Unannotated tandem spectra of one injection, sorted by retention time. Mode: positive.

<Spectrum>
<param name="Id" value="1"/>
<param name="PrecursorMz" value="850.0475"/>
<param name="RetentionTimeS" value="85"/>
<mz>225.9331 227.9207 273.0462 317.9365 322.9349 439.8136 477.5405 543.9726 577.9858 647.2617 675.9755 808.0022 809.0062 850.0542</mz>
<intensity>12 15 9 20 10 10 10 11 10 12 11 100 33 14</intensity>
</Spectrum>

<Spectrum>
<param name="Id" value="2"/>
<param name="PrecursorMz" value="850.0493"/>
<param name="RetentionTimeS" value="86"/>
<mz>162.0378 175.9890 212.9142 236.9648 254.9475 290.9420 386.7413 459.0958 543.9637 583.9770 675.9636 807.9961 809.0129 850.0433</mz>
<intensity>10 8 10 7 7 8 7 8 10 7 9 100 33 48</intensity>
</Spectrum>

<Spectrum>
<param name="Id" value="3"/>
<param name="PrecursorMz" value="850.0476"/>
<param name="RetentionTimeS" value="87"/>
<mz>227.9280 228.9102 418.8631 420.4539 438.8651 521.9761 569.3460 655.9832 800.3920 808.0004 808.1777 808.9836 809.2153 850.0511</mz>
<intensity>19 8 6 6 8 6 6 6 6 100 6 6 7 27</intensity>
</Spectrum>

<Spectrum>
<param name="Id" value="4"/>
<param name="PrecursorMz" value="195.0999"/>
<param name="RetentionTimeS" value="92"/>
<mz>99.0777 125.0038 134.9889 135.0427 137.0545 151.1158 165.0217 170.9747 172.0715 172.9920 173.0118 178.0954 179.0937 195.1008</mz>
<intensity>15 15 15 38 15 16 16 30 16 15 20 20 18 100</intensity>
</Spectrum>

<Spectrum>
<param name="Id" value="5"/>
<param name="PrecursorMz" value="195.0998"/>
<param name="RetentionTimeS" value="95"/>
<mz>87.0500 89.0573 118.0220 135.0439 148.9772 152.9590 153.0178 154.9419 157.0348 170.9739 175.9209 182.9534 190.9706 195.1012</mz>
<intensity>12 8 7 21 6 7 9 7 6 14 7 7 8 100</intensity>
</Spectrum>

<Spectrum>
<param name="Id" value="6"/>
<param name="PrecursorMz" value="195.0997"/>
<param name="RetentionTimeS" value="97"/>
<mz>82.9370 116.9604 118.9416 121.1037 133.1017 135.0334 137.1311 152.0674 167.0203 168.9791 171.0022 181.0115 195.1008</mz>
<intensity>6 6 6 5 6 7 10 5 8 8 5 5 100</intensity>
</Spectrum>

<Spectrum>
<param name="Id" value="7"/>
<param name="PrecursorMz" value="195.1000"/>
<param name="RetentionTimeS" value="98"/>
<mz>75.0441 83.9802 131.9514 135.0427 135.1014 136.0498 139.1097 141.9688 144.9648 145.0267 151.1121 154.9428 179.0694 195.1010</mz>
<intensity>14 12 11 17 11 12 11 12 11 10 13 11 11 100</intensity>
</Spectrum>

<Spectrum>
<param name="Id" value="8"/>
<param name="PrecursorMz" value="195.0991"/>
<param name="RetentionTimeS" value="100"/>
<mz>109.0784 111.9837 127.0639 131.9984 134.9921 135.0457 136.0376 153.0516 153.9561 160.0364 170.9729 182.9731 189.0046 195.1010</mz>
<intensity>3 3 3 3 3 5 6 5 5 5 3 5 5 100</intensity>
</Spectrum>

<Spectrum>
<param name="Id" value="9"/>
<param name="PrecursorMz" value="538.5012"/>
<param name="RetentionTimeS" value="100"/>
<mz>128.0840 153.1008 155.0364 211.9448 279.9381 333.9608 339.9359 355.0770 414.2089 468.7863 498.4914 498.9873 507.4986 509.9885</mz>
<intensity>17 17 13 15 16 15 20 28 15 14 70 17 100 22</intensity>
</Spectrum>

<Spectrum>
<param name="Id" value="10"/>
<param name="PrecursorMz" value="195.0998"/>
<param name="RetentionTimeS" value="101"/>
<mz>126.0131 135.0453 135.0673 139.0721 139.9859 150.9738 152.9751 155.0017 170.9742 171.0137 172.9782 176.0569 184.0883 195.1009</mz>
<intensity>4 8 4 6 3 4 3 5 12 4 6 4 4 100</intensity>
</Spectrum>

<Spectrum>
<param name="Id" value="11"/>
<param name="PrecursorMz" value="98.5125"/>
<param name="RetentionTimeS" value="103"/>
<mz>77.9937 87.0047 95.0026 95.1160 96.0083</mz>
<intensity>22 100 41 9 94</intensity>
</Spectrum>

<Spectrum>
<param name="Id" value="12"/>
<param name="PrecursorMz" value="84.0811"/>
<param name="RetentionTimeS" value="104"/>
<mz>84.0812 84.3497</mz>
<intensity>100 4</intensity>
</Spectrum>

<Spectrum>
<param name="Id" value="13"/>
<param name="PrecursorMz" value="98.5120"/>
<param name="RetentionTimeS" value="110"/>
<mz>86.0073 87.0052 89.9389 94.0258 96.0094 97.0111</mz>
<intensity>22 41 16 11 100 28</intensity>
</Spectrum>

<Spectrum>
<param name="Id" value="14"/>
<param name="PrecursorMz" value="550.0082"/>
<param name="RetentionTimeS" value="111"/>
<mz>131.9736 186.9919 352.0848 371.1112 393.8656 507.1188 507.4924 507.5264 510.0056 516.5080 518.9935 526.9916 527.4960 527.9854</mz>
<intensity>19 23 17 16 20 17 36 16 16 27 22 100 40 23</intensity>
</Spectrum>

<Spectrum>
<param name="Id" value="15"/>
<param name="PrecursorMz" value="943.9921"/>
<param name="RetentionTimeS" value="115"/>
<mz>125.9845 129.1000 209.0726 258.9643 435.4841 486.8588 525.9488 643.9189 645.6550 651.7272 834.9857 879.1077 942.4716 943.9969</mz>
<intensity>13 11 14 10 16 9 11 11 11 10 10 10 12 100</intensity>
</Spectrum>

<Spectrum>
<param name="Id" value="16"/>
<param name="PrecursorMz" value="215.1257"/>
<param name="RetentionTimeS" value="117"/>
<mz>97.9917 111.9835 113.9678 115.0079 116.0050 126.9936 132.9146 132.9997 149.0196 153.9411 170.9626 199.0262 204.9731 215.1263</mz>
<intensity>6 8 8 7 11 9 10 6 9 6 9 10 10 100</intensity>
</Spectrum>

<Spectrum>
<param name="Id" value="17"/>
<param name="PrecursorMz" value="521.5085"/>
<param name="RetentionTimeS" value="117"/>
<mz>216.8785 238.9410 240.9787 300.0689 319.8903 325.9790 433.9558 498.4917 499.5011 500.4845 507.4986 507.9979 509.9900 512.8237</mz>
<intensity>15 11 13 12 12 14 10 32 11 18 100 38 14 11</intensity>
</Spectrum>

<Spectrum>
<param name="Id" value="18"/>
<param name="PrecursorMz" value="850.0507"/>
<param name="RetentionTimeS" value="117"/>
<mz>202.9339 206.8601 212.9156 219.0599 248.9183 299.9275 317.9425 432.9522 543.9623 594.8486 664.7722 716.8069 808.0018 809.0097</mz>
<intensity>6 6 7 6 5 11 6 8 6 5 5 5 100 15</intensity>
</Spectrum>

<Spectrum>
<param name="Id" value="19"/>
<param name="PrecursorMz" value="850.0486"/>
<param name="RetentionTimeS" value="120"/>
<mz>183.9667 227.9297 256.9611 347.0218 431.9622 517.4912 522.4564 543.9601 675.9815 807.9995 808.1902 809.0050 831.1181 850.0610</mz>
<intensity>4 7 4 4 5 4 4 5 5 100 6 18 5 24</intensity>
</Spectrum>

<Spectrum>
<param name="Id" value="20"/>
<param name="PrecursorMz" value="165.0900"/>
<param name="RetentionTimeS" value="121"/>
<mz>83.9378 84.9573 95.0870 109.1002 115.0439 121.0687 122.0189 125.9924 137.0527 143.9953 149.0818 150.0577 156.9486 165.0895</mz>
<intensity>15 20 28 16 16 14 28 28 21 40 19 15 12 100</intensity>
</Spectrum>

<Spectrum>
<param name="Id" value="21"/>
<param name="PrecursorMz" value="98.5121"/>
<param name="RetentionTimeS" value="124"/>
<mz>87.0034 95.9960</mz>
<intensity>100 30</intensity>
</Spectrum>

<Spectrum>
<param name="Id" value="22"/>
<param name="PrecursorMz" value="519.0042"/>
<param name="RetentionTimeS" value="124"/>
<mz>192.9330 210.1349 222.9339 223.0683 249.8952 268.8638 359.3987 421.2772 462.7139 498.4934 498.7163 498.9995 507.4938 516.5043</mz>
<intensity>16 17 16 16 16 15 20 20 17 100 20 16 100 23</intensity>
</Spectrum>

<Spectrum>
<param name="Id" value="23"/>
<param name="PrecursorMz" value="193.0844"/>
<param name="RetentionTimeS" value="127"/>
<mz>77.0073 99.0056 130.0031 133.0282 133.0507 134.9818 135.0422 149.9373 150.0162 158.0143 170.9718 177.1330 180.0196 193.0862</mz>
<intensity>14 14 11 12 11 15 14 11 36 12 46 13 11 100</intensity>
</Spectrum>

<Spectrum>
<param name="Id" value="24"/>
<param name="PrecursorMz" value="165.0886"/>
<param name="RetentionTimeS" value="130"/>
<mz>79.0527 83.0878 84.9591 109.0676 116.0910 122.0200 125.9910 128.0931 138.0929 138.9807 141.9792 143.9963 156.9609 165.0882</mz>
<intensity>8 8 9 10 7 9 7 7 10 11 8 6 6 100</intensity>
</Spectrum>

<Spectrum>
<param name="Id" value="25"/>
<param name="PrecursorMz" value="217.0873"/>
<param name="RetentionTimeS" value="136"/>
<mz>78.9976 84.9614 123.0827 134.9879 143.0138 145.0662 147.1187 173.0713 175.0371 176.9858 190.1187 195.0712 196.0458 217.0867</mz>
<intensity>21 21 20 30 95 100 19 19 27 23 20 19 21 46</intensity>
</Spectrum>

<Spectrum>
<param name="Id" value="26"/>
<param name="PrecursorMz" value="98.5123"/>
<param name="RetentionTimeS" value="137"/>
<mz>77.9965 86.0071 87.0044 88.0076 96.0083 97.0117</mz>
<intensity>16 24 100 20 56 19</intensity>
</Spectrum>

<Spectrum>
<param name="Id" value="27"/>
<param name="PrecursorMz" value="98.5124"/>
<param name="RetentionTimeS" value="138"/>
<mz>87.0043 87.9992 88.0199 96.0101</mz>
<intensity>33 13 24 100</intensity>
</Spectrum>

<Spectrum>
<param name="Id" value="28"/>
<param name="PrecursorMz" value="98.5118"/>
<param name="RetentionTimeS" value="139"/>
<mz>78.0021 80.9260 80.9918 82.9999 87.0055 88.0262 93.9766 96.0087 97.0100</mz>
<intensity>45 17 22 33 75 21 12 100 22</intensity>
</Spectrum>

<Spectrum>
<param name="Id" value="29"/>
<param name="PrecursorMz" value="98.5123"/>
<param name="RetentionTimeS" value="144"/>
<mz>77.9993 79.0190 87.0046 88.0063 96.0092 96.9931</mz>
<intensity>28 19 41 10 100 19</intensity>
</Spectrum>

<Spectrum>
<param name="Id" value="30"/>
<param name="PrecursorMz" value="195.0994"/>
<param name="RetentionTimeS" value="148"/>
<mz>80.9453 82.0725 98.0977 105.0338 113.9555 132.9613 135.0316 136.9283 137.0934 167.0711 170.1052 172.9925 180.1334 195.0991</mz>
<intensity>15 16 13 24 16 16 17 17 13 14 17 15 21 100</intensity>
</Spectrum>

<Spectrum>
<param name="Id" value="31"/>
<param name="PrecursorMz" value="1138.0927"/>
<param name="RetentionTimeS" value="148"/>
<mz>217.0864 217.9678 224.0711 370.8433 409.0892 420.9572 611.9684 613.8292 702.8748 806.6699 837.8202 885.9695 943.9937 945.0109</mz>
<intensity>77 15 16 19 16 17 16 15 23 15 16 17 100 38</intensity>
</Spectrum>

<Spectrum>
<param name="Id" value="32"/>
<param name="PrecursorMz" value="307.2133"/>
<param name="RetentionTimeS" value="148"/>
<mz>118.9979 121.0106 123.0757 137.0078 139.0228 158.9941 171.0143 226.9631 248.9161 256.9407 260.8989 283.0287 288.9435 305.2544</mz>
<intensity>35 65 43 35 34 34 68 45 47 100 34 37 40 65</intensity>
</Spectrum>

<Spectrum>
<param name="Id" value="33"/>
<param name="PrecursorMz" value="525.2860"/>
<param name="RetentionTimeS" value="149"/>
<mz>105.0347 188.9964 242.9635 248.9314 274.9819 377.0673 377.1232 387.4652 388.8635 429.0565 439.8868 518.5162 520.6061 525.2840</mz>
<intensity>6 6 7 5 7 9 6 11 10 7 6 6 5 100</intensity>
</Spectrum>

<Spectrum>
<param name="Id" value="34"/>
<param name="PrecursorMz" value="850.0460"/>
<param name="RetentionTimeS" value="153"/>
<mz>185.9484 245.9364 282.9477 319.8839 319.9339 497.7886 523.9468 543.9553 611.1077 675.9734 693.9847 807.9991 809.0172 850.0431</mz>
<intensity>7 7 5 5 5 4 5 6 6 7 4 100 18 15</intensity>
</Spectrum>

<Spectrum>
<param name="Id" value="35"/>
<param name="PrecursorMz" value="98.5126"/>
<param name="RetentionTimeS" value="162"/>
<mz>77.9997 80.9720 81.0700 85.0223 87.0045 88.0046 88.0221 96.0094</mz>
<intensity>52 9 14 17 100 17 14 63</intensity>
</Spectrum>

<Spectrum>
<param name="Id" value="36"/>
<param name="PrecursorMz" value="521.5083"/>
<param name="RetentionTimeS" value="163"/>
<mz>149.9509 152.0302 208.9590 221.9601 305.0096 319.0161 330.1906 376.9648 411.0408 498.4903 498.9989 507.4990 509.9962 519.0034</mz>
<intensity>13 13 14 13 13 12 11 12 14 15 23 100 17 12</intensity>
</Spectrum>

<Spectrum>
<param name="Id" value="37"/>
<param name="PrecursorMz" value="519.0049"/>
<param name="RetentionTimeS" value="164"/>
<mz>213.0467 274.0918 315.3467 363.9778 388.8897 395.2482 452.0069 489.4824 490.5006 498.4915 498.5316 502.7918 507.5016 507.9926</mz>
<intensity>14 17 15 17 17 15 17 14 14 21 15 14 100 17</intensity>
</Spectrum>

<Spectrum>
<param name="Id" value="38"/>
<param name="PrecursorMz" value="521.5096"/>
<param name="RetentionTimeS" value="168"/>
<mz>95.0119 135.1193 175.0266 237.1326 299.0685 321.9521 408.3629 421.2948 451.4953 481.4465 498.4903 507.4960 507.9898 509.9958</mz>
<intensity>14 19 17 16 24 15 16 16 22 15 69 100 45 27</intensity>
</Spectrum>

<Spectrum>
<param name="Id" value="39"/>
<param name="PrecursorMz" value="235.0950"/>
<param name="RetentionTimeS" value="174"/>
<mz>75.0469 88.9494 99.0436 99.9886 113.0619 139.0381 200.0951 203.9998 210.0484 211.1483 212.1091 228.9614 229.9865 235.0959</mz>
<intensity>9 10 7 8 7 8 8 9 7 7 7 7 13 100</intensity>
</Spectrum>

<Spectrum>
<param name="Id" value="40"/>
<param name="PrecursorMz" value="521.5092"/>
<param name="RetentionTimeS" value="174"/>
<mz>167.9340 169.0132 221.1358 247.0841 293.9397 294.9669 320.9995 321.9243 409.0329 498.4872 498.9905 507.4950 507.9931 516.9943</mz>
<intensity>11 14 12 11 15 11 11 11 13 46 20 100 20 12</intensity>
</Spectrum>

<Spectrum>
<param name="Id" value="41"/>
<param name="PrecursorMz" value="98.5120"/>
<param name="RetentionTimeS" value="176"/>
<mz>75.0267 77.9971 87.0039 88.0239 95.0084 96.0085</mz>
<intensity>17 21 100 20 24 91</intensity>
</Spectrum>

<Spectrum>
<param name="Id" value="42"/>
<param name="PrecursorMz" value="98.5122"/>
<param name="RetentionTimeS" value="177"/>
<mz>76.0154 77.0007 78.0715 80.9733 87.0047 94.0277 95.0114 96.0096</mz>
<intensity>17 15 18 13 100 13 22 12</intensity>
</Spectrum>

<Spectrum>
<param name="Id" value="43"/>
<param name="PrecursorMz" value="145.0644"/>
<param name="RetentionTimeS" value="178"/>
<mz>84.9589 102.9715 103.0799 104.0106 104.0484 113.0172 117.0724 123.0405 126.0917 145.0663</mz>
<intensity>8 10 9 9 10 10 30 11 11 100</intensity>
</Spectrum>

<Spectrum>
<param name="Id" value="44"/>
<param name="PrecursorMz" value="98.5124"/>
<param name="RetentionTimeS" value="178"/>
<mz>87.0040 88.0243 95.0117 96.0090 96.0832 97.0123</mz>
<intensity>88 17 18 100 15 21</intensity>
</Spectrum>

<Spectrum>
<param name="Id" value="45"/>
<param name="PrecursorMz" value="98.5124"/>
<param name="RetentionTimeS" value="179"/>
<mz>77.9967 81.0348 81.0713 82.9975 87.0050 87.0709 88.0047 88.0232 95.0076 96.0092</mz>
<intensity>5 13 21 14 100 12 7 15 17 68</intensity>
</Spectrum>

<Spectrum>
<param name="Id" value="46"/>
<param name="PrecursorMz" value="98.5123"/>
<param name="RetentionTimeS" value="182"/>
<mz>78.0015 81.0725 87.0041 95.0115 96.0088</mz>
<intensity>20 30 57 26 100</intensity>
</Spectrum>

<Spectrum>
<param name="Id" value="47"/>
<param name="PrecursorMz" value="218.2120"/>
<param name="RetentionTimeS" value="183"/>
<mz>99.0446 102.9708 106.0827 121.0513 123.1214 131.0078 145.0631 146.0778 166.0776 177.0464 188.9962 199.9788 206.0896 218.2135</mz>
<intensity>9 8 7 10 7 8 14 9 10 12 9 8 9 100</intensity>
</Spectrum>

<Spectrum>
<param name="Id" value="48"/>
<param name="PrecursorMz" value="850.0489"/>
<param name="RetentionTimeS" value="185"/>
<mz>186.0542 212.9183 216.9546 245.9374 248.9121 319.9359 471.9658 492.9894 629.8774 643.7862 675.9780 808.0020 809.0079 850.0438</mz>
<intensity>7 5 7 6 7 9 5 6 5 6 8 100 23 14</intensity>
</Spectrum>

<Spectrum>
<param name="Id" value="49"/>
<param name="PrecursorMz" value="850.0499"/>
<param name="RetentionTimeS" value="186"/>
<mz>298.9291 345.0210 363.0403 451.9292 494.5494 543.9746 563.9665 589.7515 672.9086 675.9646 703.8049 807.9972 809.0052 850.0420</mz>
<intensity>6 4 4 6 4 6 6 5 5 8 5 100 11 21</intensity>
</Spectrum>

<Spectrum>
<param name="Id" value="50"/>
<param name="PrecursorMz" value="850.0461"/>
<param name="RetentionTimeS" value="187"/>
<mz>176.9589 212.9106 228.9063 246.9286 248.9154 285.9562 319.9294 645.7762 659.9403 675.9830 765.9615 808.0001 809.0109 850.0504</mz>
<intensity>5 4 7 8 7 6 9 5 5 8 5 100 27 28</intensity>
</Spectrum>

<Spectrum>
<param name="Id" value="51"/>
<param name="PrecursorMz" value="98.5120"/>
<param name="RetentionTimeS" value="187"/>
<mz>79.0162 87.0041 96.9927</mz>
<intensity>9 100 30</intensity>
</Spectrum>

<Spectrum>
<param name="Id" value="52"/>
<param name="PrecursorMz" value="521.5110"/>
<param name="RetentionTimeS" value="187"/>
<mz>292.9006 308.8713 310.9352 318.0163 323.8421 404.4823 442.0621 451.4959 452.5042 482.0157 498.4924 507.4937 508.5092 519.0413</mz>
<intensity>17 12 13 12 12 13 14 16 13 12 100 66 19 12</intensity>
</Spectrum>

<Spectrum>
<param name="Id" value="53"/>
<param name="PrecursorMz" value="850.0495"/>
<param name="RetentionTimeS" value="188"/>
<mz>129.1014 164.9635 228.9133 320.9255 401.1424 432.1914 452.3230 497.1681 807.9175 808.0062 809.0247 846.4163 850.0475</mz>
<intensity>4 4 5 6 6 4 5 4 6 100 26 5 40</intensity>
</Spectrum>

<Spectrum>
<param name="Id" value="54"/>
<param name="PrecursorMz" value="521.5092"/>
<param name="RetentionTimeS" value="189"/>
<mz>227.1158 228.9040 294.7234 322.8680 385.6837 415.9445 451.4909 454.9344 480.4917 498.4891 498.7014 498.9716 507.5011 507.9958</mz>
<intensity>24 19 24 23 20 22 31 27 47 100 20 21 100 71</intensity>
</Spectrum>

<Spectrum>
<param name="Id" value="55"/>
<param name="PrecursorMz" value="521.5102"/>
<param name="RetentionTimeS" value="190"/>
<mz>120.9964 159.0834 320.9452 337.1134 423.1337 443.0009 444.8266 494.9830 498.4944 499.1684 507.4956 507.9981 516.5136 519.2170</mz>
<intensity>14 13 13 11 13 12 11 11 53 13 100 26 15 10</intensity>
</Spectrum>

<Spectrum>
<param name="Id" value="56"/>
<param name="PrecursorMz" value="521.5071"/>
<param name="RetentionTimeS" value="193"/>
<mz>168.9808 229.9210 250.9167 428.1237 451.5020 453.9615 480.4785 480.7986 480.9334 498.4975 499.5058 503.1900 507.4997 518.9960</mz>
<intensity>22 17 18 15 15 17 19 14 16 17 16 17 100 15</intensity>
</Spectrum>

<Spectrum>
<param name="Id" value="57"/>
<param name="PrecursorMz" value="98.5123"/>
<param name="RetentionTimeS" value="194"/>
<mz>79.9467 80.9923 87.0037 96.0108</mz>
<intensity>14 35 100 25</intensity>
</Spectrum>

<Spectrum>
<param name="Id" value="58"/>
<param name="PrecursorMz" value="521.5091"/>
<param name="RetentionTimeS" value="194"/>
<mz>341.9778 426.1189 440.0080 464.0438 479.4889 480.4844 489.4882 498.4953 498.9946 499.5133 507.4961 507.8989 509.4840 516.5087</mz>
<intensity>22 29 20 22 24 19 28 87 63 21 100 32 27 26</intensity>
</Spectrum>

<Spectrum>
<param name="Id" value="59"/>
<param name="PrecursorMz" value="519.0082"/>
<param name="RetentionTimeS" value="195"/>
<mz>223.0639 251.0937 255.0538 342.7972 353.1159 388.9659 401.9190 404.4942 433.9567 451.4964 498.4903 507.4967 507.7011 516.5015</mz>
<intensity>15 17 21 16 15 15 14 21 19 21 100 77 17 25</intensity>
</Spectrum>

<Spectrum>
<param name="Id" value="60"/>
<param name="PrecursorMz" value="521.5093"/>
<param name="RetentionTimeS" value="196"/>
<mz>136.9264 168.9984 207.1031 215.9596 321.0131 330.7117 391.8029 451.1914 451.4948 460.5324 498.4941 507.5023 510.5756 516.4980</mz>
<intensity>12 12 13 11 13 13 14 12 16 12 56 100 18 15</intensity>
</Spectrum>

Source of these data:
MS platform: maXis 4G
This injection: run type: blank
Study: Nobel twin study blood plasma
Keywords: blood, serum, twins, NAFLD, Cirrhosis
